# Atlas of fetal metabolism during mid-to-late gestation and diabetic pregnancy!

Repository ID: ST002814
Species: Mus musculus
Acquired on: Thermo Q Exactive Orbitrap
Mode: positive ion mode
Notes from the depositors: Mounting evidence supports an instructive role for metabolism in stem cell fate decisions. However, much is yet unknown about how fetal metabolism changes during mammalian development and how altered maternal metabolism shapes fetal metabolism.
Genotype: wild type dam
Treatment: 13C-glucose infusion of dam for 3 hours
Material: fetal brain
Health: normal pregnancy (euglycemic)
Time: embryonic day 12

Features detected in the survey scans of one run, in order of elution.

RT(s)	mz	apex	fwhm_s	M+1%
992	212.179	2.7e4	24	-
992	352.970	7.5e3	231	-
992	100.024	4.1e3	24	-
992	259.962	3.8e3	28	-
996	164.066	2.3e5	434	12
996	143.039	2.2e5	219	4
996	89.108	1.9e5	270	5
996	119.039	1.4e5	194	-
996	197.016	1.0e5	184	-
996	273.959	8.1e4	167	-
996	212.128	7.8e4	139	-
996	193.094	7.8e4	265	-
996	212.059	7.5e4	41	8
996	212.177	7.3e4	87	-
996	351.936	6.0e4	153	12
996	180.044	5.7e4	438	-
996	137.983	5.6e4	291	-
996	122.006	5.3e4	305	13
996	141.050	5.1e4	328	12
996	261.120	5.0e4	312	-
996	346.980	5.0e4	171	23
996	250.993	4.9e4	157	-
996	297.959	4.9e4	191	-
996	274.993	4.8e4	160	-
996	212.011	4.5e4	41	-
996	198.000	4.3e4	220	-
996	219.982	4.3e4	202	-
996	209.068	4.1e4	234	-
996	375.936	3.7e4	185	-
996	418.891	3.6e4	184	-
996	374.902	3.5e4	188	-
996	251.977	3.3e4	174	-
996	378.899	3.3e4	167	-
996	275.090	2.9e4	260	-
996	163.032	2.7e4	298	-
996	212.136	2.7e4	34	-
996	291.067	2.4e4	264	-
996	174.000	2.4e4	191	-
996	162.070	2.3e4	184	-
996	173.016	2.3e4	167	-
996	274.056	2.2e4	288	-
996	258.119	2.1e4	38	-
996	373.943	2.0e4	178	-
996	274.943	2.0e4	177	-
996	221.016	1.9e4	192	-
996	269.003	1.9e4	149	-
996	233.967	1.8e4	181	-
996	277.956	1.8e4	146	-
996	452.879	1.8e4	167	-
996	370.980	1.7e4	206	-
996	124.041	1.7e4	441	-
996	173.128	1.6e4	445	-
996	199.995	1.6e4	170	-
996	247.982	1.5e4	94	-
996	300.922	1.5e4	177	-
996	157.028	1.5e4	448	-
996	216.047	1.5e4	121	-
996	437.923	1.5e4	146	-
996	256.982	1.4e4	157	-
996	280.983	1.4e4	181	-
996	453.901	1.4e4	136	-
996	197.008	1.4e4	274	-
996	294.024	1.4e4	160	-
996	96.957	1.3e4	298	-
996	311.943	1.3e4	149	-
996	212.071	1.3e4	34	-
996	239.963	1.3e4	261	-
996	156.002	1.2e4	114	-
996	403.936	1.2e4	185	-
996	199.979	1.2e4	86	-
996	432.885	1.2e4	230	-
996	179.010	1.1e4	59	-
996	240.170	1.1e4	51	-
996	335.156	1.1e4	170	-
996	538.837	1.1e4	93	-
996	180.002	1.0e4	142	-
996	223.979	1.0e4	94	-
996	419.913	1.0e4	52	-
996	257.966	1.0e4	174	-
996	275.977	9.9e3	196	-
996	545.997	9.9e3	188	-
996	437.897	9.9e3	167	-
996	321.912	9.8e3	160	-
996	454.867	9.6e3	206	-
996	134.044	9.6e3	194	-
996	102.013	9.6e3	230	-
996	81.017	9.4e3	333	-
996	168.043	9.3e3	270	-
996	240.047	9.3e3	206	-
996	139.111	9.2e3	362	-
996	261.945	9.2e3	223	-
996	167.106	9.1e3	352	-
996	251.053	9.1e3	220	-
996	215.076	9.1e3	282	-
996	438.838	9.1e3	195	-
996	180.086	9.0e3	281	-
996	536.860	8.9e3	80	-
996	171.172	8.8e3	79	-
996	95.040	8.7e3	110	-
996	400.883	8.6e3	202	-
996	121.973	8.5e3	131	-
996	203.993	8.3e3	111	-
996	198.016	8.3e3	80	-
996	153.090	8.2e3	319	-
996	337.939	8.2e3	188	-
996	316.990	7.9e3	111	-
996	304.935	7.8e3	209	-
996	104.099	7.7e3	271	-
996	161.050	7.7e3	93	-
996	171.088	7.5e3	83	-
996	187.107	7.3e3	69	-
996	161.998	7.1e3	230	-
996	167.046	7.0e3	194	-
996	136.075	7.0e3	261	-
996	245.019	6.7e3	178	-
996	282.972	6.6e3	100	-
996	124.043	6.4e3	45	-
996	183.097	6.4e3	62	-
996	415.914	6.3e3	45	-
996	220.177	6.2e3	103	-
996	271.226	6.2e3	209	-
996	159.101	6.2e3	38	-
996	156.138	6.2e3	62	-
996	334.960	6.1e3	62	-
996	199.014	6.1e3	65	-
996	239.148	6.1e3	186	-
996	289.933	6.1e3	48	-
996	342.168	6.0e3	94	-
996	154.086	6.0e3	31	-
996	268.103	6.0e3	45	-
996	198.096	6.0e3	24	-
996	155.070	6.0e3	38	-
996	298.959	5.9e3	38	-
996	202.917	5.8e3	24	-
996	331.943	5.8e3	189	-
996	340.027	5.8e3	241	-
996	299.955	5.7e3	69	-
996	172.169	5.7e3	248	-
996	204.159	5.6e3	90	-
996	116.002	5.6e3	55	-
1002	216.159	6.0e3	163	-
1006	212.124	3.1e4	55	-
1006	212.120	6.7e3	28	-
1006	117.091	4.5e3	34	-
1006	262.123	4.4e3	41	-
1009	212.063	4.9e4	34	-
1009	143.048	7.7e3	298	-
1009	260.997	7.2e3	132	-
1009	118.090	4.9e3	34	-
1009	213.131	4.9e3	48	-
1009	144.138	4.8e3	122	-
1009	138.070	3.8e3	24	-
1013	280.262	2.4e4	17	-
1013	284.294	6.1e3	21	-
1013	155.990	5.1e3	125	-
1013	281.969	4.9e3	28	-
1013	275.956	4.0e3	17	-
1016	212.053	1.5e4	89	-
1016	118.100	8.4e3	425	-
1020	450.009	6.5e3	160	-
1020	223.985	5.9e3	234	-
1020	206.138	4.4e3	24	-
1023	178.968	9.3e3	128	-
1023	112.076	4.9e3	76	-
1023	205.118	4.6e3	24	-
1023	360.901	4.6e3	31	-
1027	212.011	5.0e4	35	-
1027	536.861	5.8e3	42	-
1027	419.890	5.0e3	125	-
1027	151.086	4.9e3	75	-
1027	84.045	3.9e3	48	-
1030	202.068	1.2e4	237	-
1033	118.090	4.7e3	38	-
1033	194.098	4.6e3	24	-
1033	161.092	4.4e3	31	-
1033	353.205	4.1e3	21	-
1033	83.061	4.1e3	41	-
1037	222.965	6.0e3	31	-
1037	200.200	5.6e3	28	-
1037	189.122	4.8e3	41	-
1037	91.054	4.3e3	41	-
1037	421.320	4.2e3	52	-
1037	299.257	3.7e3	28	-
1040	447.345	4.5e3	135	-
1040	244.932	4.3e3	38	-
1047	212.176	5.0e4	52	-
1047	212.131	3.4e4	28	-
1047	359.921	1.0e4	170	-
1047	171.120	4.4e3	72	-
1051	203.955	3.4e4	279	-
1051	212.137	1.9e4	62	-
1051	120.023	1.5e4	215	-
1051	215.973	9.5e3	152	-
1051	212.120	7.5e3	38	-
1051	198.961	6.7e3	89	-
1051	356.004	6.4e3	206	-
1051	118.082	4.7e3	48	-
1051	138.070	3.9e3	24	-
1054	195.982	3.3e4	156	-
1054	340.914	2.2e4	131	-
